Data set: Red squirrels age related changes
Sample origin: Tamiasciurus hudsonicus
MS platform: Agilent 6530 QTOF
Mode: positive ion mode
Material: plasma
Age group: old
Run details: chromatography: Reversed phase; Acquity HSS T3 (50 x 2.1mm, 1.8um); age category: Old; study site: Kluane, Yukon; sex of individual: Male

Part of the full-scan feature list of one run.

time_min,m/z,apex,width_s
22.88,845.589,3.4e3,6
22.88,313.170,3.4e3,4
22.88,327.222,3.4e3,3
22.88,786.494,3.3e3,9
22.88,253.651,3.3e3,2
22.88,804.560,3.2e3,2
22.88,853.550,3.2e3,4
22.88,487.238,3.1e3,9
22.88,754.466,3.1e3,3
22.88,822.569,3.0e3,5
22.88,727.539,2.9e3,7
22.88,846.576,2.9e3,5
22.88,926.727,2.9e3,5
22.88,774.500,2.9e3,6
22.88,888.566,2.9e3,9
22.88,662.447,2.8e3,6
22.88,928.557,2.8e3,10
22.89,471.339,1.6e4,2
22.89,306.277,1.2e4,2
22.89,755.459,1.1e4,4
22.89,352.204,1.0e4,3
22.89,168.614,8.5e3,5
22.89,523.361,8.1e3,4
22.89,363.184,7.7e3,4
22.89,503.370,7.3e3,4
22.89,345.213,6.8e3,5
22.89,929.702,6.6e3,9
22.89,416.225,6.0e3,4
22.89,626.455,5.9e3,3
22.89,338.202,5.5e3,2
22.89,714.439,5.3e3,4
22.89,370.216,5.2e3,4
22.89,425.234,5.1e3,4
22.89,601.440,5.1e3,5
22.89,411.254,4.6e3,4
22.89,710.437,4.1e3,6
22.89,616.424,3.8e3,4
22.89,923.727,3.8e3,7
22.89,910.548,3.8e3,5
22.89,840.561,3.7e3,3
22.89,788.520,3.7e3,3
22.89,635.447,3.7e3,4
22.89,860.572,3.6e3,3
22.89,874.569,3.6e3,8
22.89,627.437,3.6e3,4
22.89,615.445,3.4e3,8
22.89,849.667,3.2e3,4
22.89,591.396,3.1e3,4
22.89,864.565,3.0e3,5
22.89,493.342,3.0e3,9
22.89,629.438,3.0e3,12
22.89,690.452,3.0e3,4
22.89,537.338,2.8e3,3
22.89,647.448,2.8e3,7
22.89,559.395,2.8e3,3
22.90,574.389,1.6e4,2
22.90,331.263,1.4e4,3
22.90,284.295,1.3e4,3
22.90,599.397,1.0e4,5
22.90,369.212,9.9e3,4
22.90,375.230,8.5e3,3
22.90,557.381,7.8e3,4
22.90,393.294,7.6e3,4
22.90,387.187,5.6e3,2
22.90,411.247,5.1e3,4
22.90,859.585,4.8e3,8
22.90,406.179,4.7e3,3
22.90,573.412,4.7e3,4
22.90,431.329,3.5e3,3
22.90,381.297,3.4e3,3
22.90,564.402,3.1e3,4
22.90,189.128,2.9e3,4
22.91,563.395,4.6e3,4
22.91,421.309,4.3e3,5
22.91,185.109,3.7e3,4
22.91,461.327,3.4e3,7
22.91,837.597,3.4e3,3
22.91,526.371,2.9e3,4
22.92,185.988,2.9e3,2
22.93,161.607,1.0e4,2
22.93,182.968,4.7e3,5
22.94,182.121,5.5e3,2
22.95,57.071,5.1e3,6
22.95,71.086,4.3e3,5
22.96,545.383,1.4e4,6
22.96,453.334,1.1e4,18
22.96,858.579,9.2e3,7
22.96,563.267,7.3e3,3
22.96,363.266,6.6e3,3
22.96,432.196,5.6e3,5
22.96,423.312,5.6e3,5
22.96,691.493,5.5e3,4
22.96,735.538,5.2e3,3
22.96,682.634,4.6e3,3
22.96,712.454,4.6e3,3
22.96,870.565,4.5e3,5
22.96,606.446,4.2e3,5
22.96,657.420,4.2e3,6
22.96,772.626,4.1e3,7
22.96,898.572,4.0e3,4
22.96,563.390,4.0e3,3
22.96,837.572,3.9e3,3
22.96,824.540,3.9e3,2
22.96,779.543,3.8e3,3
22.96,887.595,3.7e3,4
22.96,335.258,3.7e3,6
22.96,483.345,3.6e3,10
22.96,816.566,3.6e3,6
22.96,874.582,3.5e3,5
22.96,619.447,3.5e3,3
22.96,876.559,3.5e3,10
22.96,888.579,3.4e3,5
22.96,481.354,3.2e3,6
22.96,714.464,3.2e3,5
22.96,678.476,3.1e3,4
22.96,692.485,3.1e3,4
22.96,876.717,3.1e3,11
22.96,851.549,3.1e3,3
22.96,947.702,3.0e3,8
22.96,167.069,2.9e3,16
22.96,957.721,2.8e3,21
22.97,547.368,1.9e4,3
22.97,544.341,1.8e4,3
22.97,578.413,1.8e4,4
22.97,899.713,1.7e4,14
22.97,927.736,1.6e4,12
22.97,905.750,1.4e4,21
22.97,467.207,1.2e4,4
22.97,542.325,1.2e4,3
22.97,881.754,1.2e4,9
22.97,769.476,1.1e4,3
22.97,615.456,1.0e4,4
22.97,856.567,1.0e4,4
22.97,834.546,9.9e3,4
22.97,561.387,9.6e3,4
22.97,614.440,9.3e3,4
22.97,339.285,9.0e3,3
22.97,613.442,8.9e3,3
22.97,337.184,8.3e3,5
22.97,519.339,8.1e3,3
22.97,929.719,8.0e3,5
22.97,559.413,7.9e3,4
22.97,549.379,7.8e3,4
22.97,809.647,7.8e3,4
22.97,625.446,7.8e3,4
22.97,673.586,7.7e3,22
22.97,771.643,7.6e3,6
22.97,880.565,7.6e3,4
22.97,368.208,7.3e3,5
22.97,384.205,7.1e3,5
22.97,410.215,6.9e3,4
22.97,838.558,6.9e3,4
22.97,907.726,6.8e3,16
22.97,853.722,6.7e3,13
22.97,852.544,6.6e3,9
22.97,923.711,6.4e3,3
22.97,495.345,6.3e3,8
22.97,631.461,6.3e3,4
22.97,951.730,6.2e3,21
22.97,894.697,5.5e3,3
22.97,607.450,5.3e3,5
22.97,267.267,5.1e3,2
22.97,930.702,5.1e3,8
22.97,894.550,5.0e3,4
22.97,840.569,4.9e3,5
22.97,780.547,4.8e3,4
22.97,924.697,4.7e3,3
22.97,560.395,4.6e3,3
22.97,265.251,4.6e3,3
22.97,910.552,4.5e3,3
22.97,868.554,4.5e3,4
22.97,832.564,4.3e3,7
22.97,543.339,4.2e3,4
22.97,405.233,4.2e3,5
22.97,917.710,4.0e3,12
22.97,687.499,4.0e3,3
22.97,743.551,3.9e3,12
22.97,431.339,3.8e3,4
22.97,646.455,3.8e3,3
22.97,668.449,3.8e3,5
22.97,435.335,3.7e3,3
22.97,826.542,3.7e3,7
22.97,498.360,3.7e3,4
22.97,875.692,3.6e3,5
22.97,507.365,3.4e3,4
22.97,347.268,3.4e3,2
22.97,377.217,3.4e3,2
22.97,181.622,3.3e3,5
22.97,804.543,3.3e3,5
22.97,377.300,3.2e3,3
22.97,521.359,3.2e3,7
22.97,871.622,3.2e3,6
22.97,572.381,3.1e3,4
22.97,886.557,3.1e3,8
22.97,744.541,3.0e3,10
22.97,839.692,3.0e3,3
22.97,738.458,3.0e3,3
22.97,892.546,3.0e3,3
22.97,939.736,2.9e3,12
22.97,475.344,2.9e3,5
22.97,688.490,2.9e3,3
22.97,818.583,2.9e3,8
22.97,645.437,2.8e3,5
22.97,385.216,2.8e3,4
22.97,848.560,2.8e3,3
22.97,812.544,1.6e4,3
22.97,828.539,1.3e4,3
22.97,337.269,1.2e4,4
22.97,383.311,9.9e3,3
22.97,367.219,9.5e3,5
22.97,471.359,8.2e3,3
22.97,515.389,7.8e3,3
22.97,427.337,6.7e3,3
22.97,625.582,6.1e3,3
22.97,806.556,5.6e3,4
22.97,921.745,5.2e3,20
22.97,849.685,5.1e3,10
22.97,643.415,4.7e3,5
22.97,790.558,4.7e3,10
22.97,895.724,4.1e3,13
22.97,366.253,4.1e3,4
22.97,893.684,3.7e3,3
22.97,541.379,3.7e3,4
22.97,634.468,3.7e3,7
22.97,399.284,3.6e3,3
22.97,891.701,3.5e3,32
22.97,969.762,2.9e3,13
22.97,949.712,2.9e3,14
22.97,618.462,2.8e3,5
22.99,797.472,7.3e3,3
22.99,295.678,5.7e3,4
22.99,436.806,5.7e3,3
23.01,349.273,7.3e3,5
23.01,182.969,5.4e3,2
23.01,389.201,3.5e3,6
23.02,166.101,1.4e4,3
23.02,261.221,7.4e3,3
23.03,537.319,5.6e3,2
23.03,511.358,4.1e3,7
23.04,600.403,5.8e3,3
23.04,579.423,5.5e3,3
23.04,407.313,5.3e3,3
23.04,619.474,4.0e3,4
23.04,669.956,3.4e3,4
23.04,716.960,3.0e3,2
23.04,500.313,2.9e3,2
23.04,738.477,2.9e3,3
23.05,672.435,8.7e3,3
23.05,469.360,6.3e3,3
23.05,694.449,5.5e3,3
23.05,911.725,4.7e3,10
23.05,455.950,4.0e3,3
23.05,470.627,3.1e3,3
23.06,409.238,1.5e4,2
23.06,628.410,1.5e4,3
23.06,650.424,1.2e4,3
23.06,309.212,7.7e3,4
23.06,625.930,6.0e3,3
23.06,423.308,6.0e3,4
23.06,647.943,5.4e3,3
23.06,607.408,5.2e3,3
23.06,629.424,5.0e3,3
23.06,809.657,4.5e3,10
23.07,606.398,1.8e4,3
23.07,584.884,1.5e4,3
23.07,581.904,8.1e3,3
23.07,603.917,7.1e3,3
23.07,813.543,3.8e3,5
23.07,358.308,3.7e3,3
23.07,811.660,2.8e3,6
23.07,559.891,8.8e3,3
23.07,347.229,7.7e3,3
23.07,537.879,6.9e3,3
23.07,367.201,4.7e3,3
23.07,907.737,4.6e3,8
23.08,811.513,6.9e3,3
23.08,515.864,6.3e3,3
23.08,810.534,6.2e3,4
23.08,269.248,5.5e3,3
23.08,926.744,5.0e3,20
23.08,497.345,4.8e3,4
23.08,922.755,4.4e3,22
23.08,523.370,4.0e3,12
23.09,496.337,1.8e4,4
23.09,474.320,1.2e4,3
23.09,938.750,6.1e3,22
23.09,493.854,5.3e3,3
23.09,471.838,4.2e3,3
23.09,337.274,4.0e3,4
23.09,875.709,3.5e3,8
23.09,883.743,3.5e3,7
23.09,810.648,3.4e3,4
23.09,185.109,3.3e3,24
23.09,894.733,3.0e3,6
23.09,671.570,3.0e3,8
23.09,850.663,2.9e3,4
23.10,452.306,9.6e3,3
23.10,849.696,4.0e3,5
23.10,144.970,3.4e3,24
23.11,929.741,1.2e4,9
23.11,793.572,6.0e3,3
23.11,837.596,5.7e3,3
23.11,430.295,5.6e3,4
23.11,838.582,4.1e3,3
23.11,408.283,3.5e3,2
23.11,135.926,3.2e3,12
23.12,749.542,6.4e3,3
23.12,816.577,3.8e3,10
23.12,817.603,3.5e3,14
23.12,439.319,3.5e3,3
23.12,706.528,3.0e3,3
23.12,705.537,6.6e3,2
23.12,661.490,5.7e3,3
23.12,615.465,3.2e3,4
23.13,191.109,1.1e4,3
23.13,803.547,9.3e3,2
23.13,436.344,9.0e3,2
23.13,74.097,6.8e3,3
23.13,617.465,6.3e3,4
23.13,335.229,6.1e3,2
23.13,437.341,3.8e3,2
23.13,464.373,3.4e3,3
23.13,378.221,3.1e3,4
23.13,493.212,3.1e3,2
23.14,566.419,1.0e4,4
23.14,573.435,5.0e3,3
23.14,529.407,4.8e3,3
23.14,588.406,3.4e3,3
23.15,485.381,4.6e3,2
23.15,570.390,3.0e3,3
23.16,259.191,1.2e4,3
23.16,473.242,1.0e4,3
23.16,402.358,7.6e3,3
23.16,498.270,6.2e3,3
23.16,409.276,5.6e3,3
23.16,225.649,4.7e3,3
23.16,475.241,4.5e3,3
23.17,364.264,1.0e4,2
23.17,129.054,5.9e3,3
23.17,377.322,5.0e3,3
23.17,71.086,4.9e3,4
23.17,235.168,4.1e3,3
23.17,57.070,4.0e3,4
23.17,147.067,4.0e3,3
23.17,388.343,3.9e3,3
23.17,633.495,3.7e3,3
23.17,241.182,3.6e3,2
23.17,823.644,2.8e3,9
23.17,269.227,4.5e3,3
23.17,181.120,3.1e3,3
23.17,249.183,3.0e3,3
23.18,513.326,6.0e3,2
23.19,440.373,1.7e4,3
23.19,326.237,1.3e4,3
23.19,538.417,7.8e3,3
23.19,468.401,5.9e3,3
23.19,413.749,2.8e3,5
23.20,401.341,1.5e4,3
23.20,435.324,2.9e3,3
23.21,580.434,1.8e4,3
23.21,367.335,1.2e4,2
23.21,245.226,8.8e3,3
23.21,385.345,5.5e3,4
23.21,461.866,3.8e3,2
23.21,185.150,3.6e3,3
23.21,169.108,3.0e3,2
23.22,327.286,3.0e3,3
23.22,309.244,8.6e3,3
23.22,790.560,7.4e3,7
23.22,834.582,5.6e3,4
23.22,375.293,3.6e3,3
23.22,627.397,3.0e3,5
23.23,810.540,9.1e3,3
23.23,856.570,6.6e3,6
23.23,617.478,6.4e3,5
23.23,615.461,4.2e3,6
23.23,819.595,4.0e3,14
23.23,791.559,3.6e3,6
23.23,411.246,3.6e3,4
23.23,915.708,3.3e3,51
23.23,422.256,2.8e3,3
23.23,575.284,2.8e3,9
23.24,613.445,1.6e4,3
23.24,836.544,1.4e4,3
23.24,607.497,1.3e4,3
23.24,812.546,1.3e4,3
23.24,937.743,1.2e4,12
23.24,840.576,1.0e4,3
23.24,380.227,8.0e3,4
23.24,444.256,6.5e3,4
23.24,546.360,6.0e3,4
23.24,369.234,5.9e3,4
23.24,366.229,5.9e3,4
23.24,467.207,5.5e3,4
23.24,329.245,4.7e3,4
23.24,971.757,3.6e3,7
23.24,682.524,3.6e3,2
23.24,477.358,3.6e3,4
23.24,518.328,3.5e3,4
23.24,629.476,3.3e3,3
